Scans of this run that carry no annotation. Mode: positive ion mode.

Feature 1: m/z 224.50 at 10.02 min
STRONG (over 15%) at m/z 149.022 / 218.210 / 205.156 / 159.064 / 165.055 / 129.070 / 73.064 / 217.105 / 91.053 / 183.100.

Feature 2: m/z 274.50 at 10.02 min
STRONG (over 15%) at m/z 149.024 / 255.115 / 85.029 / 241.099 / 227.126.
WEAK (up to 15%) at m/z 150.027 / 226.074 / 130.051 / 212.096 / 240.093.

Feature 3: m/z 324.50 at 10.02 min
STRONG (over 15%) at m/z 283.109 / 241.097 / 301.119 / 255.113 / 226.074 / 284.111 / 302.123 / 242.101 / 213.100 / 229.096.

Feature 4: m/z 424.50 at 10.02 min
STRONG (over 15%) at m/z 201.110 / 393.078 / 409.052 / 133.084 / 415.248 / 301.116 / 402.260 / 419.176 / 417.209 / 89.059.

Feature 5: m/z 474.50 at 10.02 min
STRONG (over 15%) at m/z 445.118 / 341.018 / 429.085 / 446.119 / 455.168 / 133.084 / 147.064 / 342.014 / 459.172 / 430.088.

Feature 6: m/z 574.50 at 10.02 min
STRONG (over 15%) at m/z 133.086 / 89.060 / 177.112 / 560.329 / 551.335 / 567.287 / 564.350 / 459.286 / 566.349 / 566.008.

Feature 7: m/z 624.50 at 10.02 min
STRONG (over 15%) at m/z 610.178 / 355.066 / 301.036 / 611.180 / 133.084 / 613.316 / 221.081 / 612.177 / 203.001 / 554.176.

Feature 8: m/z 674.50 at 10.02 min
STRONG (over 15%) at m/z 355.125 / 669.333 / 664.407 / 657.351 / 554.190 / 663.411 / 647.384 / 671.312 / 658.358 / 301.036.

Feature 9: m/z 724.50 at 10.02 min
STRONG (over 15%) at m/z 701.376 / 371.099 / 707.437 / 702.373 / 708.427 / 703.374 / 715.347 / 713.344 / 714.353 / 372.100.

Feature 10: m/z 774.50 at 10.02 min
STRONG (over 15%) at m/z 768.494 / 752.461 / 761.389 / 769.494 / 751.470 / 771.904 / 760.963 / 760.468 / 759.373 / 762.391.

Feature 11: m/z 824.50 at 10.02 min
STRONG (over 15%) at m/z 804.475 / 803.405 / 805.409 / 815.441 / 803.902 / 804.990 / 818.480 / 815.918 / 816.503 / 814.958.

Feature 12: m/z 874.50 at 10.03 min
STRONG (over 15%) at m/z 869.438 / 869.941 / 859.492 / 858.980 / 870.445 / 871.518 / 862.471 / 870.512 / 861.458 / 860.736.

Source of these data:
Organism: Homo sapiens
Acquired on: TripleTOF 5600+
Method: SWATH positive mode
Clinical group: NASH with hepatocellular carcinoma
Material: serum
Title: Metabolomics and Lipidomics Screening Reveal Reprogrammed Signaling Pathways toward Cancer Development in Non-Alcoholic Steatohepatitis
